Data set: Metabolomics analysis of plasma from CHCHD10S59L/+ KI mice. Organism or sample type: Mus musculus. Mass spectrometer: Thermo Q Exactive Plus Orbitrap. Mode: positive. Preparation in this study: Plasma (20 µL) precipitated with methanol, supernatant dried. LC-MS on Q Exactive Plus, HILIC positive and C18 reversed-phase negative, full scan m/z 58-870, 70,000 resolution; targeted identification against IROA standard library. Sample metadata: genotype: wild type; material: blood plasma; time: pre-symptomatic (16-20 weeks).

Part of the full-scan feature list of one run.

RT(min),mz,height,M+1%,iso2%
8.04,58.066,3.9e6,-,-
8.06,58.066,3.8e6,-,-
8.06,146.082,3.5e6,-,-
8.07,104.108,1.5e9,6,-
8.08,58.066,4.4e6,6,-
8.08,60.082,7.0e6,4,-
8.09,105.105,6.4e6,-,-
8.10,130.087,7.1e6,-,-
8.11,105.112,6.3e7,2,-
8.11,104.080,4.3e6,-,-
8.12,104.096,6.0e6,-,-
8.34,813.687,6.1e6,53,14
8.49,120.066,2.3e7,-,-
8.49,102.056,8.0e6,-,-
8.50,160.133,7.3e8,9,-
8.50,74.061,9.6e6,5,-
8.52,206.103,4.5e6,-,-
8.52,146.082,5.3e6,-,-
8.53,150.113,7.2e6,-,-
8.56,137.071,4.5e7,8,-
8.69,130.087,1.3e7,7,1
8.71,218.139,4.1e7,11,1
8.77,703.577,2.1e7,43,11
8.77,741.534,4.1e6,45,14
8.80,701.562,3.8e6,42,-
8.83,622.410,1.0e7,34,7
8.84,606.379,4.9e6,32,-
8.86,90.056,3.8e7,3,1
8.92,204.098,3.6e6,8,-
8.92,116.071,4.3e8,6,-
8.92,70.066,8.5e7,5,-
8.98,610.374,6.3e6,36,7
8.99,608.394,4.8e6,39,-
9.00,106.051,9.3e6,3,-
9.03,261.145,6.8e6,13,1
9.05,594.378,1.1e7,32,7
9.10,235.093,4.4e6,9,-
9.13,132.066,2.6e7,6,1
9.14,104.108,1.9e7,5,-
9.14,160.134,4.8e6,8,-
9.16,190.083,5.0e6,-,-
9.22,580.363,9.0e6,33,6
9.22,290.161,8.6e6,14,1
9.22,295.130,5.2e6,16,2
9.23,118.087,5.1e7,6,1
9.23,72.082,5.8e6,5,-
9.24,596.358,6.8e6,33,7
9.25,568.342,4.9e6,34,6
9.27,144.102,4.7e6,8,-
9.32,544.341,1.3e7,30,-
9.34,148.061,2.6e7,6,1
9.34,148.097,1.0e7,-,-
9.34,130.050,6.5e6,5,-
9.34,84.045,3.5e6,5,-
9.36,524.373,6.5e7,29,5
9.37,168.066,5.2e6,8,-
9.40,104.108,1.4e7,5,-
9.41,522.357,2.6e7,29,-
9.44,90.056,3.3e7,3,-
9.48,146.118,6.5e7,8,1
9.51,204.124,1.0e9,10,1
9.51,85.029,8.7e6,6,-
9.51,145.050,5.7e6,-,-
9.52,520.341,5.0e7,29,5
9.53,145.050,5.1e6,8,-
9.54,430.128,8.3e6,22,33
9.54,550.388,5.0e6,36,6
9.54,146.082,4.8e6,-,-
9.54,133.061,1.1e7,5,-
9.56,538.388,6.9e6,30,6
9.56,132.077,4.3e6,-,-
9.56,568.341,5.3e7,32,6
9.56,203.114,5.2e6,-,-
9.56,496.341,1.8e8,26,4
9.56,184.074,6.7e6,-,-
9.56,116.071,4.8e6,-,-
9.57,146.082,5.6e6,-,-
9.59,104.108,1.5e7,5,-
9.59,534.297,4.0e6,23,-
9.59,518.324,3.9e6,29,-
9.63,231.062,5.9e6,9,-
9.64,544.341,6.1e7,31,-
9.64,675.412,6.5e6,34,-
9.64,134.082,3.6e6,9,-
9.65,562.329,8.1e6,29,7
9.65,104.108,5.8e6,-,-
9.65,132.077,4.7e8,4,-
9.65,90.056,1.0e7,-,-
9.66,263.147,1.5e7,-,-
9.66,524.372,3.4e8,29,5
9.66,655.442,4.1e7,33,-
9.67,114.067,6.3e6,6,-
9.67,133.074,5.0e6,-,-
9.67,546.356,1.1e7,33,5
9.70,104.108,1.4e7,5,-
9.70,653.427,9.5e6,38,-
9.72,522.357,1.2e8,29,-
9.73,104.071,3.5e7,5,1
9.76,510.357,1.7e7,27,5
9.76,118.087,6.4e6,-,-
